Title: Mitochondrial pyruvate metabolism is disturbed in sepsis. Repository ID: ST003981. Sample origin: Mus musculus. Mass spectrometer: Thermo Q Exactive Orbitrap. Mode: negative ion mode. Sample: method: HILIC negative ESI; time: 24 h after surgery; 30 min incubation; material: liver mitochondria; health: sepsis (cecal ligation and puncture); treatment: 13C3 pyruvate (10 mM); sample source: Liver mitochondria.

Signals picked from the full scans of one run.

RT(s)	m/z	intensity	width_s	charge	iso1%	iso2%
1643	397.306	1.8e6	28	-	-	-
1643	369.238	1.6e6	21	-	-	-
1643	318.182	1.5e6	30	-	-	-
1645	194.155	6.0e5	26	-	-	-
1645	362.279	9.2e5	16	-	-	-
1645	509.359	7.3e5	30	-	-	-
1647	419.290	1.1e6	28	-	-	-
1647	329.206	1.2e6	17	-	-	-
1647	167.071	5.6e5	17	-	-	-
1648	277.180	3.8e6	13	-	-	-
1648	325.248	6.7e5	49	-	-	-
1648	237.116	6.7e5	13	-	-	-
1650	313.248	1.1e6	16	-	-	-
1650	331.237	6.0e5	16	-	-	-
1650	283.190	5.9e5	15	-	-	-
1651	395.242	2.3e6	13	-	-	-
1651	278.183	6.9e5	13	-	-	-
1651	197.118	6.4e5	22	-	-	-
1652	254.212	1.8e6	15	1	17	-
1652	332.269	9.5e5	17	-	-	-
1652	429.324	8.2e5	44	1	33	32
1652	316.167	7.9e5	32	-	-	-
1652	396.246	5.5e5	13	-	-	-
1653	453.369	7.3e6	31	1	28	-
1653	250.144	4.0e6	16	1	14	-
1653	450.358	9.3e5	137	-	-	-
1654	215.165	5.4e5	11	-	-	-
1654	287.221	7.5e5	17	-	-	-
1655	381.274	6.9e6	11	1	23	-
1655	309.253	4.9e6	15	-	-	-
1655	193.123	2.0e6	17	1	13	-
1656	393.347	6.9e6	49	1	26	-
1656	345.229	2.6e6	14	1	19	32
1656	393.226	9.5e5	12	-	-	-
1656	397.269	8.9e5	76	-	-	-
1656	451.280	6.3e5	62	-	-	-
1656	348.216	1.6e6	16	1	24	-
1658	310.257	9.5e5	16	-	-	-
1658	206.155	6.9e5	19	-	-	-
1658	321.253	6.8e5	18	-	-	-
1658	294.206	1.7e6	17	-	-	-
1659	357.310	6.1e5	18	-	-	-
1659	113.024	2.4e6	420	-	-	-
1660	531.332	6.0e5	13	-	-	-
1660	316.248	1.4e6	14	-	-	-
1660	297.189	6.3e5	31	-	-	-
1661	284.213	5.8e5	13	-	-	-
1662	437.337	1.4e6	26	1	27	-
1662	565.422	6.5e5	11	-	-	-
1662	592.469	7.0e5	11	1	39	-
1663	408.308	1.1e6	17	-	-	-
1663	421.269	6.2e5	21	-	-	-
1664	394.258	1.9e6	18	-	-	-
1664	482.396	5.3e5	20	-	-	-
1664	272.222	1.4e6	29	-	-	-
1664	364.208	1.1e6	13	-	-	-
1666	312.216	9.2e6	18	1	17	-
1666	73.029	2.6e6	4	-	-	-
1666	100.934	1.0e7	32	-	-	-
1666	338.232	4.5e6	16	1	20	-
1666	285.125	3.5e6	12	1	17	-
1666	252.196	2.9e6	18	1	16	-
1667	172.134	1.5e6	15	-	-	-
1668	73.029	2.5e6	203	-	-	-
1668	192.139	2.0e6	19	-	-	-
1668	277.143	8.0e5	16	-	-	-
1669	239.165	6.9e5	15	-	-	-
1670	256.227	9.2e5	24	-	-	-
1671	337.248	1.7e6	23	1	20	-
1671	294.217	6.7e5	17	-	-	-
1671	409.342	7.1e6	13	1	26	-
1671	531.299	1.0e6	12	1	32	-
1671	208.097	7.3e5	16	-	-	-
1672	295.238	8.5e5	27	-	-	-
1673	288.217	7.3e5	19	-	-	-
1674	437.301	9.2e5	59	-	-	-
1675	103.040	7.9e6	83	-	-	-
1675	445.199	1.1e6	12	-	-	-
1675	427.317	8.7e5	35	-	-	-
1675	498.354	8.3e5	13	-	-	-
1675	302.232	8.2e5	15	-	-	-
1675	395.363	6.3e5	18	-	-	-
1676	171.139	4.0e6	19	-	-	-
1676	125.097	9.6e5	38	-	-	-
1676	410.253	6.0e5	92	-	-	-
1677	457.279	2.2e6	11	-	-	-
1677	336.216	7.5e5	23	-	-	-
1678	375.277	5.3e6	18	1	22	33
1678	308.222	2.4e6	14	1	23	-
1678	294.242	1.4e6	14	1	19	-
1679	283.238	2.4e6	17	1	16	-
1679	213.197	9.5e5	17	-	-	-
1679	344.261	6.9e5	16	-	-	-
1679	458.283	5.3e5	12	-	-	-
1680	335.269	8.5e5	37	-	-	-
1681	343.258	3.7e6	16	-	-	-
1681	323.232	2.9e6	14	1	20	-
1681	401.328	9.2e5	21	-	-	-
1681	428.312	6.8e5	21	-	-	-
1682	385.221	1.2e6	12	-	-	-
1682	382.258	8.3e5	83	-	-	-
1683	279.195	2.2e6	14	-	-	-
1683	396.274	1.7e6	30	-	-	-
1683	389.256	5.3e5	55	-	-	-
1683	339.300	3.3e6	24	1	21	-
1683	357.237	3.3e6	16	-	-	-
1683	413.301	2.3e6	88	-	-	-
1683	353.279	1.7e6	27	1	21	-
1683	285.206	1.7e6	13	-	-	-
1683	263.212	1.6e6	14	-	-	-
1683	359.253	1.4e6	19	-	-	-
1684	320.221	1.6e6	37	1	24	-
1684	383.326	6.9e5	14	-	-	-
1685	313.237	9.7e5	17	-	-	-
1685	479.312	1.2e6	42	-	-	-
1686	325.212	1.3e6	14	-	-	-
1686	309.206	1.6e6	13	1	20	-
1687	281.222	8.3e6	14	-	-	-
1687	341.242	6.7e6	14	-	-	-
1687	249.149	2.1e6	11	1	18	-
1687	360.237	1.3e6	25	-	-	-
1687	317.198	9.2e5	14	-	-	-
1687	358.241	6.4e5	15	-	-	-
1687	291.159	6.7e5	18	-	-	-
1688	246.113	7.9e5	16	-	-	-
1689	384.237	8.8e5	25	-	-	-
1689	212.071	6.9e5	5	-	-	-
1689	400.269	5.3e5	30	-	-	-
1689	248.165	1.1e7	14	1	16	-
1689	139.076	3.0e6	14	-	-	-
1689	300.236	8.1e5	15	-	-	-
1689	439.317	6.4e5	16	-	-	-
1690	456.307	5.8e5	13	-	-	-
1690	383.290	5.8e5	36	-	-	-
1690	328.248	2.3e6	31	-	-	-
1690	268.227	8.6e5	20	-	-	-
1691	370.222	5.2e5	18	-	-	-
1691	262.180	1.1e6	21	-	-	-
1692	368.242	1.7e6	74	-	-	-
1692	329.251	5.3e5	19	-	-	-
1693	320.179	9.2e5	16	-	-	-
1693	316.211	5.6e5	16	-	-	-
1693	299.232	4.8e6	16	-	-	-
1693	330.227	3.4e6	18	1	19	-
1693	265.180	5.6e5	13	-	-	-
1694	409.306	8.2e6	11	1	24	-
1694	498.289	2.3e6	11	-	-	-
1694	241.180	1.2e6	14	-	-	-
1694	256.191	6.1e5	15	-	-	-
1694	335.209	5.3e5	17	-	-	-
1694	141.092	1.2e7	22	-	-	-
1694	320.198	4.4e6	18	1	16	28
1694	318.182	2.8e6	16	1	20	-
1694	509.359	9.2e5	17	-	-	-
1695	386.253	6.4e5	26	-	-	-
1695	126.092	5.8e5	16	-	-	-
1696	427.280	2.0e6	21	-	-	-
1696	511.375	9.1e5	16	-	-	-
1696	499.292	6.9e5	11	-	-	-
1696	414.369	6.8e5	15	-	-	-
1697	310.237	2.5e6	11	1	19	-
1697	252.160	2.1e6	15	1	15	-
1697	296.222	9.1e5	30	-	-	-
1698	279.207	2.1e6	14	-	-	-
1699	469.328	8.6e5	15	-	-	-
1699	428.284	5.7e5	20	-	-	-
1699	264.196	2.3e6	18	1	19	-
1699	463.317	1.4e6	16	-	-	-
1699	337.237	8.9e5	17	-	-	-
1699	419.104	8.9e5	41	-	-	-
1700	251.152	7.0e5	15	-	-	-
1700	257.211	5.7e5	14	-	-	-
1701	183.139	1.1e6	44	-	-	-
1702	359.082	7.2e5	37	-	-	-
1702	313.077	6.2e5	13	-	-	-
1702	361.269	6.1e5	13	-	-	-
1702	484.411	5.4e5	15	-	-	-
1703	481.280	3.1e6	12	1	30	-
1704	372.257	6.6e5	28	-	-	-
1705	361.236	1.0e6	13	-	-	-
1705	371.253	3.2e6	28	-	-	-
1707	358.258	3.4e6	20	1	20	-
1708	351.263	1.0e7	15	1	21	-
1708	425.301	2.8e6	15	1	26	-
1708	407.290	1.5e6	17	-	-	-
1708	314.232	8.0e5	17	-	-	-
1708	371.326	3.9e6	21	1	24	-
1708	128.108	1.9e6	17	-	-	-
1708	222.149	1.1e6	15	-	-	-
1710	355.294	6.5e5	22	-	-	-
1710	392.363	5.6e5	13	-	-	-
1710	292.191	5.4e5	20	-	-	-
1711	185.154	3.1e6	18	-	-	-
1712	266.211	1.2e7	16	1	17	-
1712	302.188	1.6e6	14	1	25	30
1712	393.274	1.7e6	16	-	-	-
1712	281.211	1.3e6	14	-	-	-
1713	354.172	6.7e5	11	-	-	-
1713	387.240	6.4e5	21	-	-	-
1714	169.017	2.0e6	294	-	-	-
